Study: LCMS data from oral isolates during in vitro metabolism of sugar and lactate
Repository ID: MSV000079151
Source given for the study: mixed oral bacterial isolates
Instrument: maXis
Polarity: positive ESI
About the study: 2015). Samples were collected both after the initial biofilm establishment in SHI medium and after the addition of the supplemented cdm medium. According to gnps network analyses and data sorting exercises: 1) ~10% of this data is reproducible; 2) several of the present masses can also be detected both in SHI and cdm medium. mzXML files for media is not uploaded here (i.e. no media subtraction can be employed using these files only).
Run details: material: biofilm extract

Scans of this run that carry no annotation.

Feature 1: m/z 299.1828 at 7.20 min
134.9993	17
139.9743	16
140.9154	14
148.9969	12
151.1130	12
154.0433	13
159.9607	14
160.9237	12
167.0374	15
186.9158	15
193.9934	11
223.2027	10
233.0771	16
235.9603	14
236.9825	12
246.8472	11
247.2852	18
250.9430	13
252.0367	13
257.2429	19
258.9396	11
267.1022	13
270.9901	10
276.9459	12
282.1769	10
293.9481	17
297.2809	15
299.1817	100

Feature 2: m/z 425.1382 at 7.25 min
149.1329	8
155.0701	9
165.8614	8
180.9267	8
211.8818	10
219.1066	7
230.9036	7
232.0269	9
233.9347	10
233.9712	8
236.1345	8
270.0474	11
274.8830	11
279.8981	9
292.1832	6
294.0641	7
305.0970	10
313.2052	8
323.2232	7
346.9991	8
347.2104	6
355.1843	7
376.2213	7
377.9489	12
379.9480	8
382.9176	9
423.3847	8
425.1344	100

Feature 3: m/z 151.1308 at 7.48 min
99.0011	2
104.8740	3
107.0739	3
110.9726	5
120.0814	13
121.0846	3
122.0985	3
122.9753	2
128.9884	3
132.0053	2
132.0899	3
134.0957	38
134.9404	3
135.1042	100
135.9003	1
136.1061	6
137.0395	2
138.0338	3
138.0806	3
138.1648	3
148.1139	3
151.1297	32

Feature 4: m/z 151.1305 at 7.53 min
91.0538	5
93.0708	1
94.0647	4
95.0705	1
104.0078	2
106.0653	1
107.0723	2
110.0062	1
116.0614	2
118.0618	2
119.0717	2
120.0806	8
122.0951	2
123.0990	1
126.0422	2
132.0085	2
133.0914	1
134.0971	28
135.0317	2
135.1034	100
136.1052	8
136.8230	1
136.8533	1
137.0538	1
138.0760	1
148.1109	2
151.1298	25

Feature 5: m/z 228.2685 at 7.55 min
116.9292	10
128.9387	8
128.9635	6
130.9965	12
131.9733	10
134.0643	5
141.9568	7
145.9300	12
152.1202	8
157.9483	10
158.0534	6
158.9604	7
161.9503	9
168.1762	7
184.9808	8
186.0298	10
186.9539	5
193.0604	9
195.1371	7
198.9870	9
208.0349	7
210.0260	8
210.9847	7
217.9621	14
218.9240	12
224.9724	10
226.2182	11
228.2665	100

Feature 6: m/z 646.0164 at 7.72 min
245.9475	6
279.1262	5
288.9197	7
324.0323	6
329.2153	6
330.2055	5
331.2298	7
340.2515	6
347.1214	7
356.9080	5
380.1419	5
415.1449	7
424.3763	7
432.1563	5
437.1978	5
462.2057	5
463.0105	10
478.4076	6
478.9388	6
510.9376	7
540.2362	7
588.9085	7
625.2204	6
625.9920	5
632.1718	6
635.7546	5
644.0113	100
646.0179	6

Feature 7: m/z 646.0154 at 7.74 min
223.0898	7
256.9706	5
267.1640	6
279.1196	5
310.9301	6
329.2082	5
337.2845	5
373.2126	5
399.9266	5
413.8606	7
438.2014	6
441.2479	6
500.4696	7
509.2611	5
509.9126	5
517.8031	5
519.1626	7
520.5693	7
532.7915	5
567.8781	8
573.8887	6
578.9871	6
604.1471	5
605.2629	5
626.2760	5
644.0099	100
644.1273	5
646.0074	10

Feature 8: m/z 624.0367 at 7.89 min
125.9937	2
168.0026	1
225.9275	2
267.9489	2
269.9343	2
274.9301	2
287.9424	2
289.9396	3
290.9242	2
291.9389	2
309.9490	1
329.9546	2
331.9572	2
333.9541	2
373.9581	2
393.9682	5
413.9753	4
415.9681	2
455.9835	4
475.9939	3
477.9862	9
520.0006	2
540.0034	15
541.0078	2
558.0177	7
559.0185	2
622.0294	100
624.0319	3

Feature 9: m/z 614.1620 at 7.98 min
135.0016	8
187.9021	12
194.0433	9
237.1877	9
271.2129	6
274.9457	8
297.1197	6
323.2232	7
334.0065	8
349.3351	9
376.9551	6
386.9590	7
414.1804	6
437.1891	8
460.0988	7
496.8430	8
498.1527	13
499.1600	8
505.8534	6
511.1086	6
525.5350	9
543.1453	7
555.1616	10
556.9799	7
557.0457	9
557.1619	100
557.2336	7
558.1699	37

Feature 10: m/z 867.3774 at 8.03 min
134.9992	2
160.9213	2
212.9462	1
242.1481	1
323.3447	2
385.1990	1
385.6952	2
437.1928	4
453.0181	2
453.1653	100
454.1692	25
454.3535	2
455.1638	12
456.1714	2
457.1667	2
459.2494	2
459.7058	2
543.9568	2
550.0031	2
557.1816	2
605.3849	2
617.1893	1
619.1735	2
635.4633	2
641.8356	1
676.0775	2
692.1622	2
749.9097	2

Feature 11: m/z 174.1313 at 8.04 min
84.9609	8
118.0687	7
119.0694	4
131.9343	6
132.0038	14
132.0852	4
133.9283	4
133.9652	7
134.0988	5
135.9628	5
144.9913	5
149.9774	7
150.0104	5
150.9759	6
155.0031	7
156.9842	5
157.0823	8
158.1008	4
172.0933	4
174.1295	100

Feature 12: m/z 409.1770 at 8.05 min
109.0999	12
151.9605	15
169.9711	18
179.9615	9
181.9627	12
183.9859	8
196.0054	10
212.0148	32
220.1269	13
222.0090	20
224.0120	8
236.0516	30
237.0589	11
246.1096	8
254.0630	18
256.0587	11
257.9795	15
294.9724	15
352.0740	10
354.3219	13
356.4304	14
366.8686	12
372.3515	11
385.0036	10
391.0724	9
400.9936	13
407.3794	11
409.1739	100

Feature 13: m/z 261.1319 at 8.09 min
118.9956	12
174.9878	11
178.0231	12
193.0022	9
197.0098	11
198.9588	12
203.0984	13
203.1409	13
219.0741	7
221.0285	10
222.1808	12
222.9797	12
232.0632	12
236.9486	12
241.2694	22
252.9410	9
256.9226	8
258.2762	19
259.1597	8
259.2783	63
261.1313	100

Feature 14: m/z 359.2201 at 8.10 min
193.9296	11
193.9989	12
194.8758	14
201.2081	9
213.0595	17
220.0266	16
235.8868	11
241.9128	11
248.9654	11
253.9359	9
257.0311	13
259.1765	14
267.0695	13
276.9491	11
297.0646	11
299.8944	16
302.1492	12
306.1616	10
306.8096	12
324.0179	19
326.0235	15
328.0066	11
333.8863	11
344.8668	10
345.2365	11
355.9760	10
357.2066	26
359.2223	100

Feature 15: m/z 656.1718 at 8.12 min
144.0750	2
265.1541	2
366.9031	2
391.2498	2
442.5195	2
486.3541	2
498.1619	3
543.1471	3
544.1686	2
545.1483	2
555.1592	2
557.1656	46
558.1624	13
559.1626	2
571.1693	2
602.1495	2
614.1868	7
615.1661	5
615.2085	3
616.1768	100
616.6705	2
617.1104	2
617.1787	61
617.2658	4
618.1797	9
619.1830	2
622.0265	3
635.1744	2

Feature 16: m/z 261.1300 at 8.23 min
132.9009	6
135.0016	9
138.9426	8
145.0945	10
158.9253	8
160.9161	10
180.9482	14
203.1346	10
215.1184	7
221.1470	14
222.1781	12
229.0836	12
232.9343	8
233.2624	5
243.1747	10
247.1225	8
255.9475	12
259.1158	6
259.1703	11
259.2762	11
261.1307	100

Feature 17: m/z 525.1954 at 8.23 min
96.0809	13
135.0039	4
137.0788	5
138.1250	5
139.1354	43
141.1435	5
151.1315	4
160.1143	5
161.1125	4
178.9272	5
212.0876	4
218.9534	4
236.0550	5
239.1627	5
241.2478	4
274.0901	100
275.0927	20
275.3452	5
276.0884	11
281.1748	5
325.8656	5
347.9154	5
383.4240	4
449.5220	5
484.8588	5
500.1223	5
501.4763	7
522.6237	5

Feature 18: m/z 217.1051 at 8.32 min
109.0978	8
128.9793	8
141.0240	9
160.0815	12
172.1169	8
173.0895	8
174.9930	11
193.0050	9
196.1197	12
204.9946	12
213.8999	11
215.0366	10
215.2468	8
217.1031	100

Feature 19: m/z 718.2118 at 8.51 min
177.1136	13
326.1747	12
420.9966	10
442.8672	10
500.1268	11
523.1637	10
560.1596	11
573.1839	10
575.1575	11
585.1763	13
594.0925	13
599.1419	12
599.1700	16
600.7325	11
603.1567	12
615.1642	11
625.0264	11
625.3897	12
631.1931	11
632.1746	51
633.1614	15
643.9978	14
647.0703	12
656.1946	12
658.1862	100
660.1867	10
673.1780	11
718.2089	51

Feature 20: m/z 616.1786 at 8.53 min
165.1010	3
286.3174	3
357.2051	3
359.1336	4
376.7774	3
405.8386	3
419.0876	3
435.8921	3
458.6911	3
470.1294	3
485.1436	3
498.1553	11
503.8411	3
511.1671	4
518.1835	3
528.1357	3
545.1554	3
554.0342	3
555.1605	9
556.1677	5
557.1626	66
558.0736	4
558.1633	29
558.2488	3
560.1727	3
572.1925	3
614.1805	9
616.1772	100

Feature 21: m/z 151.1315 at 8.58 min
91.0523	1
94.0775	1
106.0627	2
107.0722	2
108.0857	1
110.0624	2
110.9746	1
115.0558	1
117.0562	1
117.0734	1
120.0802	13
122.0601	1
122.0981	3
128.9883	1
132.0006	3
132.0818	3
134.0960	33
135.0755	2
135.1042	100
136.1057	15
137.1115	2
148.1110	6
149.1158	1
151.1306	18

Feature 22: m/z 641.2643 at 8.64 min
124.1168	77
196.1030	86
211.9948	76
257.2641	81
263.2036	72
324.8962	53
329.1428	76
341.1588	72
343.1836	69
345.1663	53
372.1597	70
376.1093	80
385.9026	65
386.2165	55
414.8530	69
418.9002	60
425.3526	66
431.2631	56
444.1832	52
472.6874	74
495.9073	70
521.2277	60
589.9521	73
605.1501	100
614.9025	87
623.2711	53
639.2520	53
641.2624	63

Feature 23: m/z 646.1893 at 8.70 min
209.0724	6
267.1801	7
270.8524	4
300.8879	7
323.1587	4
394.3342	7
420.9515	4
444.8965	5
465.8024	5
492.8495	7
514.8859	5
533.2139	6
561.2103	4
570.8506	5
572.1569	7
583.0020	4
583.8384	4
587.1613	5
603.1618	13
615.1886	4
617.9907	4
622.9879	6
629.2326	7
631.1636	11
632.1815	4
644.0119	100
644.1807	7
646.1935	16

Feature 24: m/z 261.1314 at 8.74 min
101.9495	10
110.1000	11
132.0007	10
132.9651	11
143.9317	8
146.9294	10
156.0282	7
161.1332	5
172.8566	8
176.1454	9
188.0821	9
188.9292	11
196.9958	9
198.9560	9
203.1352	10
205.9874	13
215.0745	8
219.0741	14
220.8806	11
222.0979	6
232.1421	7
233.1894	9
237.0283	8
243.1991	5
244.1218	7
261.1293	100

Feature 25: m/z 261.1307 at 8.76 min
107.0866	9
125.9036	9
180.9508	15
186.9484	9
200.0749	8
204.0070	4
215.9861	11
219.8672	7
221.1439	6
226.8868	9
227.0278	10
227.1807	13
238.0620	8
243.0812	8
247.1224	9
258.2770	7
259.1125	9
259.2823	9
261.1296	100

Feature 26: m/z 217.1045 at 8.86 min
118.9197	10
127.0070	10
133.9284	8
161.1080	7
161.9554	10
166.1075	10
172.9849	8
175.9659	5
191.8566	5
192.9996	6
195.1121	10
217.1055	100

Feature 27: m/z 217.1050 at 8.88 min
131.0877	10
132.9078	13
143.9986	9
149.0139	11
165.0141	10
174.2252	5
201.1066	13
212.0934	6
215.1213	12
217.1042	100

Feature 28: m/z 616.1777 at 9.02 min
252.9507	13
256.9674	14
280.9280	9
299.1747	13
304.8920	10
308.9400	10
339.1841	11
344.2205	11
406.1555	9
406.8658	12
411.9962	10
420.1192	9
442.9427	9
471.1873	10
499.1304	9
505.8893	11
511.8559	13
528.9671	11
542.9250	10
544.1522	16
555.1638	10
556.1728	9
557.1614	58
558.1628	33
580.9858	9
587.0121	12
614.1793	16
616.1740	100

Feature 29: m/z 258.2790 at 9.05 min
118.0596	32
119.0890	31
125.1009	26
134.8837	26
142.9807	23
158.9203	30
166.0973	23
173.9075	25
179.9056	21
192.9802	36
196.0780	31
201.1913	24
211.2131	24
213.2049	31
216.0008	23
229.9731	35
241.0531	24
256.2390	25
256.2723	24
258.2753	100

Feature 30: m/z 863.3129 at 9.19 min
172.1170	4
200.9543	4
226.9470	4
239.1628	5
242.2842	40
243.2862	17
301.8624	4
331.9656	4
391.9904	4
417.0004	5
448.2151	6
491.0268	5
510.8749	4
531.2354	4
540.0026	4
558.0375	4
617.6201	4
621.8066	3
622.0291	100
623.0342	14
624.0341	4
645.0471	4
706.8009	4
762.8883	4
798.3792	4
798.8461	4
817.3175	4
860.5592	4

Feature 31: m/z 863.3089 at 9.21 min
101.0032	5
222.9739	3
227.9194	3
242.2830	49
243.2901	4
359.2204	3
411.3824	4
443.3323	3
458.8361	3
475.1899	4
547.7609	3
557.9951	4
559.1475	4
594.8642	4
604.4651	4
608.1994	4
621.9603	4
622.0274	100
622.1221	5
623.0281	21
624.0284	4
699.8180	3
712.9943	3
743.2109	4
768.9082	3
774.8301	3
801.9089	3
828.1922	4

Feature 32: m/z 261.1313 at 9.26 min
112.0929	8
133.0638	7
136.9347	5
162.9243	6
203.1382	5
203.2431	9
205.8590	7
216.9584	5
233.9408	7
233.9956	10
235.1325	8
236.9365	9
237.8380	6
238.9442	13
249.1414	9
256.9578	6
259.2439	7
259.2809	19
261.1304	100

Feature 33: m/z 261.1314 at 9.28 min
102.9224	9
118.9240	7
126.0957	8
136.9297	10
137.0069	10
143.9533	12
154.9428	20
162.0314	9
167.0142	11
173.1001	6
176.9733	13
190.9287	10
191.0168	6
197.0043	8
201.9910	8
203.0588	10
205.0830	9
212.9580	12
218.1473	11
220.9517	12
245.1149	9
245.1429	7
259.1703	11
259.2793	8
261.1308	100

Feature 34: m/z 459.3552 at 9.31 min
144.9292	12
149.0164	11
202.9454	12
204.9691	10
222.1367	11
237.9670	9
238.0346	9
294.3476	11
313.1534	16
332.9636	10
336.2911	8
337.8623	8
341.9866	13
344.1024	10
362.9001	10
368.0440	12
369.1521	10
371.9296	11
376.9244	11
377.9336	10
387.3507	10
395.2163	8
419.2522	10
426.9963	13
435.0160	13
448.5017	13
457.2745	100
459.3586	15

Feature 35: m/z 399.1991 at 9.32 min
115.9628	9
117.0025	7
126.9846	7
133.8963	7
161.1434	8
166.9834	8
186.9186	7
257.8744	8
289.9458	9
330.2274	7
336.9958	9
337.0981	7
337.9611	7
339.2098	8
343.1318	7
357.1489	8
357.9994	10
360.9653	8
362.0147	10
365.2659	7
367.9944	11
369.0155	11
375.2185	7
377.9965	9
388.7621	10
396.9552	7
397.3042	7
399.1984	100

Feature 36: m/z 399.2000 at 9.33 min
142.9831	4
162.9676	5
172.1222	5
174.9484	7
197.0323	4
204.9691	6
218.1091	6
222.1574	7
250.2453	5
253.0868	4
264.2670	4
265.1542	4
269.9362	4
307.8705	6
313.1344	4
349.1192	4
350.3139	5
352.9375	5
354.8019	5
357.1488	4
364.1332	6
366.0840	5
369.0067	6
373.1549	6
376.9939	6
391.0728	5
397.2943	5
399.1978	100

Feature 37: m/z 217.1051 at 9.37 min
110.1043	7
136.0906	8
143.0830	8
145.0154	9
151.0078	9
158.9253	8
168.1194	11
186.1303	9
188.1149	7
196.0919	12
210.0434	9
213.0858	6
217.1056	100

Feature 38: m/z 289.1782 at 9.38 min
133.0960	8
161.0979	12
163.0006	8
166.9037	5
171.0116	12
181.1571	8
183.0370	13
201.0050	10
206.9226	18
206.9799	16
218.2707	10
235.9358	12
237.0744	14
240.9141	9
242.2319	12
242.9665	15
255.9698	9
257.9446	12
261.0287	6
269.2304	10
269.7074	12
271.0655	8
287.1903	12
287.2342	20
287.3139	35
289.1769	100

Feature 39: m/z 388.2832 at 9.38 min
149.1281	5
166.9962	5
202.9482	5
204.9804	7
206.9255	5
221.9942	5
247.0380	9
247.2508	5
268.9301	5
274.8600	5
279.8515	5
292.8742	5
292.9287	7
299.0714	6
299.2780	6
300.9363	8
302.3743	5
317.0947	7
320.9230	5
325.1403	5
329.0457	6
329.2406	5
360.0129	8
372.0562	5
385.3164	6
385.4532	6
386.0864	5
388.2825	100

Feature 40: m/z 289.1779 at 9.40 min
101.9495	6
113.0579	9
119.0847	10
123.1188	11
127.8922	9
136.9323	16
143.9914	5
145.0082	13
146.1224	12
157.0990	8
166.9447	11
168.9410	9
184.0940	11
192.9691	10
201.8778	10
202.0532	9
219.8908	10
231.0729	6
241.2323	9
242.9913	15
252.9379	13
264.9305	9
269.1879	7
270.1913	11
271.1015	7
287.2021	6
287.3164	10
289.1766	100

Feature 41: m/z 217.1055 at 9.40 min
119.0847	3
143.0092	5
151.9753	6
152.0563	5
153.9988	5
154.9982	6
165.0038	9
174.9931	10
176.9256	6
177.0129	10
186.0596	9
187.1253	6
192.9995	4
193.0991	7
198.1848	6
198.8550	8
204.1208	7
215.0308	10
217.1044	100

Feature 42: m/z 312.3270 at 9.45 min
123.9484	7
128.9862	10
130.1551	15
133.1006	12
149.0601	12
160.9818	12
174.0782	8
175.1512	14
188.8855	14
221.1559	10
232.9253	12
240.1055	13
240.1487	11
253.2104	8
254.0440	9
254.2565	10
260.9291	12
270.9149	11
273.1865	13
273.8777	11
279.0897	14
291.2384	12
295.1334	12
309.7627	7
312.3228	100

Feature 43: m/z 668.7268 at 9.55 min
199.1246	12
232.1270	11
267.1705	14
271.0327	19
287.1464	13
298.8890	13
305.1526	11
309.1565	13
325.2184	13
325.2274	19
335.9917	15
365.1358	100
366.1329	40
368.1393	12
381.2564	11
393.9629	11
464.1846	14
532.2723	17
549.3129	12
565.9966	14
620.2787	14
622.0346	11
624.4095	13
630.1924	16
631.1863	24
666.7134	17
667.0522	28
668.7205	26

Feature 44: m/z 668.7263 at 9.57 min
173.1288	12
311.9310	11
316.2057	9
325.2031	8
331.1030	8
345.8729	11
365.1335	100
365.9279	9
366.1400	30
367.1392	23
383.1434	10
387.2213	12
391.2301	11
451.2495	10
509.3014	10
519.1125	8
584.3099	10
619.9764	8
621.3548	8
624.6875	9
625.7032	9
625.8525	9
626.9185	8
628.3844	9
639.3879	9
658.5622	9
666.7233	9
668.7187	14

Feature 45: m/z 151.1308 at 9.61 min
91.0561	1
94.0641	3
104.0440	1
106.0696	2
108.0796	2
115.0491	1
118.0696	3
119.0746	1
120.0799	11
121.0833	3
122.0545	1
122.0959	3
123.0989	1
132.0777	3
133.0891	3
134.0954	43
135.1036	100
136.1069	8
137.1112	2
137.1704	1
141.0926	2
148.1187	2
151.1296	21

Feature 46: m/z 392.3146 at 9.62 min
135.0108	9
161.9579	13
167.0327	13
180.1352	10
202.9198	9
211.1147	11
237.1632	12
241.1118	8
251.8376	11
262.1713	9
265.3291	9
268.0755	10
288.9061	12
311.8361	10
312.3212	9
325.8763	11
327.1890	10
331.0848	11
342.1778	10
343.1061	9
350.2728	9
361.0104	13
368.1087	13
371.7029	9
373.1663	10
384.0828	10
385.9534	9
392.3114	100

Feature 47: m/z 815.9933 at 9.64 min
116.0550	16
121.0649	15
124.9936	14
152.9830	14
184.0736	81
186.0678	15
196.1421	12
365.1360	14
406.9500	16
449.2478	16
473.3108	16
543.8597	12
570.8508	12
644.0161	22
660.9036	17
661.9170	14
665.5164	14
717.4651	12
723.1590	14
732.7816	14
732.8193	14
756.9792	13
775.9937	14
776.0825	14
812.9987	17
813.6776	28
813.9977	14
815.9911	100

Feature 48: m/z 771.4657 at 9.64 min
133.0820	10
200.1313	13
205.1201	9
235.1386	12
243.1651	10
255.1553	10
339.6900	11
365.1393	25
366.1487	13
401.1613	9
404.2725	11
477.2113	10
507.2779	15
529.3379	9
530.8821	10
543.9990	12
576.9058	11
586.0962	11
590.9533	11
602.9052	10
610.0461	17
637.0701	9
644.0413	18
700.2760	10
760.5810	10
768.5319	29
768.9743	11
771.4571	100

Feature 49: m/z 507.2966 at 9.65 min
124.9986	14
133.0832	22
164.1052	15
178.1136	13
184.0778	13
222.1425	13
250.9510	15
254.1391	16
267.1803	13
322.3186	14
365.1479	13
371.1647	12
379.1028	12
388.4246	13
389.2134	15
411.0595	15
419.1774	13
428.8499	15
445.9132	15
451.2496	14
463.2676	13
467.1352	12
490.5682	16
504.0468	13
505.1197	13
505.2838	25
505.7327	13
507.2948	100

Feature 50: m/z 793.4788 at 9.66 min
121.0649	13
124.0791	13
147.0960	10
177.1057	12
247.2045	9
266.9201	10
289.2412	10
291.2321	10
335.2589	10
337.2771	10
352.2088	10
365.1285	16
397.0542	11
421.2336	10
495.7923	12
563.0461	11
602.3971	14
687.1558	10
704.2950	11
705.2830	13
731.3170	10
750.4258	15
756.3807	10
759.9501	10
790.9871	12
791.4536	10
791.5164	12
793.4717	100

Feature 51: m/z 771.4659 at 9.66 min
133.0845	12
149.1305	14
155.1048	17
177.1136	12
221.1411	12
247.2070	12
265.1737	16
271.9936	15
310.1971	13
333.2323	15
365.1363	20
398.3083	12
407.1910	12
465.2745	12
507.0583	13
616.2013	12
668.3329	17
674.8367	14
692.6237	13
705.4182	14
727.9458	12
742.1641	14
764.1584	14
767.1873	13
768.4557	25
768.9749	26
769.8577	18
771.4595	100
